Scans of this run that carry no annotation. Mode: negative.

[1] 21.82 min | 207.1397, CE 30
207.140(999)
162.984(519)
118.994(119)
69.039(95)
186.999(72)
163.004(64)
166.994(53)
69.041(37)

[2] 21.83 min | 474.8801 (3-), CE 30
477.045(999)
924.927(928)
227.814(924)
278.174(879)
1070.567(873)
938.732(871)
827.174(864)
371.493(838)
195.646(824)
199.495(807)
449.726(796)
625.595(794)
634.629(792)
242.905(785)
125.446(784)
384.396(775)
223.532(751)
106.300(722)

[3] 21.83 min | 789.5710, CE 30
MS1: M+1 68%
295.264(999)
281.249(349)
283.265(325)
152.997(136)
255.233(51)
282.253(48)
284.269(46)

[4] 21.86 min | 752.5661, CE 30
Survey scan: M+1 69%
333.280(999)
303.234(420)
305.248(118)
331.265(104)
436.284(57)

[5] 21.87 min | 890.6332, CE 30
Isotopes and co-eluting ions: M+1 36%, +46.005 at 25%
327.233(999)
283.243(945)
520.378(655)
668.121(192)
709.229(181)
306.728(171)
225.911(165)
265.860(165)
142.968(163)
427.483(163)
539.202(159)
438.885(156)
411.688(153)
282.340(147)
465.511(143)

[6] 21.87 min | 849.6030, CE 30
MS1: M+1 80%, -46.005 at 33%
61.988(999)
281.249(81)

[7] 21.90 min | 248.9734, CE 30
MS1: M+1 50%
248.973(999)
70.101(14)
103.921(13)
112.986(11)
228.989(7)

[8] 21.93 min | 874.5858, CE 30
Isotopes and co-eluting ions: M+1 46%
112.987(999)

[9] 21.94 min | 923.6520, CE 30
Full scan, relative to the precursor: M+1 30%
112.987(999)
286.353(51)
626.511(46)
176.796(45)
74.880(43)
93.127(42)
144.006(41)

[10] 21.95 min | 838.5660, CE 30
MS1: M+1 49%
281.249(999)
309.280(604)
282.252(67)
78.959(47)

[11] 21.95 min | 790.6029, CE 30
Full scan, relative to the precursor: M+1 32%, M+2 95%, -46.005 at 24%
281.249(999)
255.233(929)
253.218(712)
329.249(103)
642.758(83)
543.568(81)
193.796(78)
127.826(74)
589.024(74)
147.930(73)
409.702(69)
383.742(68)
412.096(68)
337.392(66)
133.065(65)

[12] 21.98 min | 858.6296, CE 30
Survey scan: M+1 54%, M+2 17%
307.265(999)
283.264(362)
281.249(179)
168.044(114)
335.296(106)
255.233(95)
309.280(88)
308.268(65)
78.959(56)
798.654(48)
508.342(41)

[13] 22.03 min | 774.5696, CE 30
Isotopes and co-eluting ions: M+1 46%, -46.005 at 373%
405.278(999)
78.959(237)
423.289(193)
281.249(76)
282.252(63)

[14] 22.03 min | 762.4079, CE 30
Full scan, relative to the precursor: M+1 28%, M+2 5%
627.857(999)
597.043(937)
255.233(880)
100.933(859)
521.508(858)
595.051(843)
487.493(828)
334.749(825)
537.004(804)
692.570(791)
55.045(784)
628.807(778)
344.718(751)
556.162(751)
306.227(739)
517.748(733)
314.219(731)
336.376(720)
73.911(714)
548.910(683)

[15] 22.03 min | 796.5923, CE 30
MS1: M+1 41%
281.249(999)
335.296(711)
168.044(395)
279.233(289)
255.234(236)
78.959(206)
253.217(174)
307.264(149)
283.265(70)
405.279(60)
140.012(50)
363.327(48)
309.280(44)

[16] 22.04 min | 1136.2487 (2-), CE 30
255.233(999)
290.089(446)
746.574(373)
283.265(360)
1464.897(244)
1465.900(182)
747.578(130)
256.237(127)
1173.799(109)
284.268(63)
970.725(62)
508.341(54)
1466.913(51)

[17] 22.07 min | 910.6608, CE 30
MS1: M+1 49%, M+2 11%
281.249(999)
361.311(439)
255.233(185)
387.328(137)
282.252(45)
168.044(44)

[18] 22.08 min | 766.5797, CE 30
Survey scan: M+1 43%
303.233(999)
331.264(132)
236.920(79)
375.307(78)
588.590(78)
283.264(77)
337.851(74)
480.348(73)
340.715(73)
382.001(66)
90.962(65)
126.875(65)

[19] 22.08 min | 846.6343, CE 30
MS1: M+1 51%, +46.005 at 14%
269.249(999)
309.280(582)
281.249(533)
359.296(388)
297.280(184)
303.233(167)
168.044(156)
363.327(80)
196.038(65)
112.987(50)
508.968(49)
255.233(47)
512.704(43)
105.960(40)

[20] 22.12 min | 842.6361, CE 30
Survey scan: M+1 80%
305.249(999)
333.280(95)
494.362(84)
281.248(75)
690.736(65)
365.895(62)
92.864(60)
61.059(56)
251.260(55)
298.277(54)
346.674(53)
387.261(52)
174.952(52)
440.465(51)
76.000(50)
96.987(49)
369.928(48)
169.840(48)
334.686(47)

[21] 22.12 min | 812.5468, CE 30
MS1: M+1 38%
281.249(999)
283.264(332)
309.280(98)
255.234(87)

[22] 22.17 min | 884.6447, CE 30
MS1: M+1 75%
361.312(999)
255.233(844)
333.280(258)
283.264(172)
362.315(47)
281.248(45)

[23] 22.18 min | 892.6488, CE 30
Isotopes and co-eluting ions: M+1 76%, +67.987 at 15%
327.234(999)
303.233(776)
283.243(726)
522.394(528)
504.383(143)
756.795(86)
565.302(83)
137.164(78)
295.165(74)
78.960(70)
653.080(70)
363.004(69)
229.196(67)
115.980(65)
485.371(65)
359.772(62)
137.142(62)
412.787(62)
86.079(61)
62.017(60)

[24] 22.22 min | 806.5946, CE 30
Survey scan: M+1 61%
255.233(999)
359.296(786)
283.264(462)
281.249(91)
168.044(75)
464.314(69)

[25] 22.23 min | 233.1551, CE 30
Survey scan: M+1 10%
233.155(999)
83.051(18)

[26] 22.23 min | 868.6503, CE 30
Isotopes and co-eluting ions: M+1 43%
331.265(999)
494.362(158)
332.268(63)
359.295(49)

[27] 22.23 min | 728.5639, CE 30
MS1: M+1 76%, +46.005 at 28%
307.265(999)
279.233(606)
438.299(61)
281.249(43)

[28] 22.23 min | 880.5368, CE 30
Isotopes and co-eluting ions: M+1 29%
281.249(999)
283.265(348)
112.987(72)
645.090(68)
679.128(56)
311.753(54)
227.755(53)
388.086(53)
192.939(49)
62.067(48)
73.989(46)

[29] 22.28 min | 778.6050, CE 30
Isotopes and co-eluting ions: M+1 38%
255.233(999)
331.265(300)
241.218(80)
269.248(68)
480.347(50)

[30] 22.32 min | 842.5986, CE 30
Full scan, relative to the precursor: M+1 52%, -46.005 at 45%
337.312(999)
152.997(620)
281.249(399)
78.959(293)
473.304(196)
365.343(104)
491.314(90)
338.315(60)
253.218(49)
96.971(49)
309.280(43)
417.242(42)

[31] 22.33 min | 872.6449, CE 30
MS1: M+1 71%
281.249(999)
323.296(412)
309.280(283)
295.265(269)

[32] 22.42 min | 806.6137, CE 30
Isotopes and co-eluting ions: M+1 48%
331.265(999)
255.233(535)
359.296(193)
283.264(185)
492.346(155)
101.025(58)
89.025(55)
119.036(48)
287.274(45)

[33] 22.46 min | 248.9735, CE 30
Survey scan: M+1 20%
248.974(999)
112.987(82)

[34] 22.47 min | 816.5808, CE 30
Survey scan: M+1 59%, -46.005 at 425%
309.280(999)
283.265(354)
152.997(286)
337.311(274)
78.959(195)
255.233(157)
281.249(133)
464.316(93)

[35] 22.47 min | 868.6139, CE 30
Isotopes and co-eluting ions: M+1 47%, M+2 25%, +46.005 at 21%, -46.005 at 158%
363.327(999)
152.997(722)
281.249(413)
78.959(347)
331.264(281)
112.987(145)
499.319(122)
61.988(110)
303.233(102)
304.237(96)
391.359(48)
363.304(40)

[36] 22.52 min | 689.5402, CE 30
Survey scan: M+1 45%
255.233(999)
256.237(604)
567.845(442)
150.063(436)
545.929(433)
549.501(429)
127.041(385)
285.112(369)

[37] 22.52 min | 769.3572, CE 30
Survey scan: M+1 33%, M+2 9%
61.988(999)

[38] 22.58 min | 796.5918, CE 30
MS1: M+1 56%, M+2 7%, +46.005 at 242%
333.280(999)
283.264(358)
279.233(313)
281.249(287)
255.233(148)
361.311(141)
337.311(69)
140.013(68)
581.987(45)
774.667(43)

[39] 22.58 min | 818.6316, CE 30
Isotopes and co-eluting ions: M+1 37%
281.249(999)
255.233(481)
282.252(413)
152.997(405)
78.959(372)
284.268(352)
309.281(324)
61.988(268)
310.284(259)
227.202(242)
283.265(221)
312.299(79)
285.271(72)
311.297(62)
283.252(60)
438.273(60)
420.260(59)
154.000(47)
295.264(45)
75.900(43)
473.877(43)
155.001(41)

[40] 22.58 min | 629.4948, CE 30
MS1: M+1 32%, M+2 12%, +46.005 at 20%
75.024(999)
421.815(953)
527.059(919)
420.103(911)
525.057(904)
512.179(842)
197.884(816)
213.931(799)
93.030(780)

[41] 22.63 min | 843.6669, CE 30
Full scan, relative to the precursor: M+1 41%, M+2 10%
168.044(999)
783.644(851)
78.959(335)
784.646(103)
281.249(74)
309.280(48)
152.997(48)

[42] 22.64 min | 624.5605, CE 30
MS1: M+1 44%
462.403(999)
489.802(979)
255.203(962)
364.206(960)
201.062(915)
72.885(864)
213.036(861)
283.240(840)

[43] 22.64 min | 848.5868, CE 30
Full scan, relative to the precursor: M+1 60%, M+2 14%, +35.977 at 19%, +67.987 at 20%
331.265(999)
281.249(171)
466.331(124)
295.265(85)
296.268(81)
284.267(55)
387.328(42)

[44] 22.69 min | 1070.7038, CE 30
112.987(999)
783.700(107)
540.597(99)
468.000(91)
267.307(86)
535.121(84)
216.864(80)
111.858(79)

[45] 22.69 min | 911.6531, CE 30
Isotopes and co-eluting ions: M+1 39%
112.987(999)
783.645(94)
168.044(66)

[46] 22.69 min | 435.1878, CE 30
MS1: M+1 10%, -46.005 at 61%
290.987(999)
228.009(918)
50.018(799)
50.988(796)
195.893(789)

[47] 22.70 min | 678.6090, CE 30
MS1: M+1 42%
265.218(999)
458.289(846)
307.284(766)
417.793(761)
81.089(745)
639.986(725)
58.972(675)
54.970(656)
56.893(647)
55.934(618)

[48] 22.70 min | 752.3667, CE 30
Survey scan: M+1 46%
305.249(999)
331.264(657)
453.310(636)
651.339(632)
571.880(627)
271.981(571)
327.084(510)
90.932(491)
124.858(472)
115.841(464)
69.019(451)
57.908(446)
391.267(445)
102.037(438)
330.115(423)
116.893(415)

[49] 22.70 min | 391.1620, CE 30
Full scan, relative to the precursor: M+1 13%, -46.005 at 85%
266.986(999)
202.930(893)
59.014(722)
286.994(712)
57.034(539)
226.261(518)
159.849(503)
237.816(491)
266.849(487)
97.067(481)
335.122(450)
231.160(446)
66.067(430)

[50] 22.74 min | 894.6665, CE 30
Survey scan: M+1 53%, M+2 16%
329.249(999)
522.393(165)
330.253(90)
281.248(70)
285.259(65)

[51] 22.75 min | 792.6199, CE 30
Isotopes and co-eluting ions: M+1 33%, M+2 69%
255.233(999)
331.264(57)
494.361(42)

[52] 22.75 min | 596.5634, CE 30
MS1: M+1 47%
492.540(999)
542.130(952)
576.643(920)
75.101(881)
543.052(847)
181.940(824)

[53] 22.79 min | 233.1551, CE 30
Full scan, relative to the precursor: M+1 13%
233.155(999)
83.051(15)

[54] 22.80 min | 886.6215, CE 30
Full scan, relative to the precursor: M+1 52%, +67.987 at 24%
112.987(999)

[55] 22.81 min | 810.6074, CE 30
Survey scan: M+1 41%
281.249(999)
349.312(327)
267.233(61)
61.988(54)
142.947(42)

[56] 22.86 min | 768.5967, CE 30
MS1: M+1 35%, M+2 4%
347.296(999)
333.280(386)
69.909(61)
69.907(59)

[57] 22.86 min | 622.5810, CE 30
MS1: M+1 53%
109.085(999)
619.213(988)
316.140(982)
129.864(974)
284.959(931)

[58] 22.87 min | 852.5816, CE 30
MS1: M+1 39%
281.249(999)
323.296(372)
267.233(115)
227.845(95)
98.958(82)
592.615(76)
509.047(72)
565.314(70)
686.950(69)
256.179(67)
62.920(64)

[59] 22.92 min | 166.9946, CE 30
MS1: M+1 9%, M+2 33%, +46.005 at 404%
68.996(999)
166.994(143)
123.083(50)

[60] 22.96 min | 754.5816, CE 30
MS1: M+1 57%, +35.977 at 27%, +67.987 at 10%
305.249(999)
309.280(795)
281.249(339)
335.296(271)
466.330(190)
448.318(44)
358.165(44)
590.943(43)

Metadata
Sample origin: Homo sapiens
Acquired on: Thermo Q Exactive Orbitrap
Run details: extract: methanol/MTBE/water lipid extraction (upper MTBE phase); material: pancreatic cancer cells; strain: MiaPaCa-2; chromatography: Reversed phase; Cadenza CD-C18 HPLC column (3.0 μm) 2.0 mm i.d. x 150 mm length (Imtakt, CD025)
Dataset: The effects of cystine limitation stress adaptation (CLSA) to lipidomics changes in pancreatic cancer cells
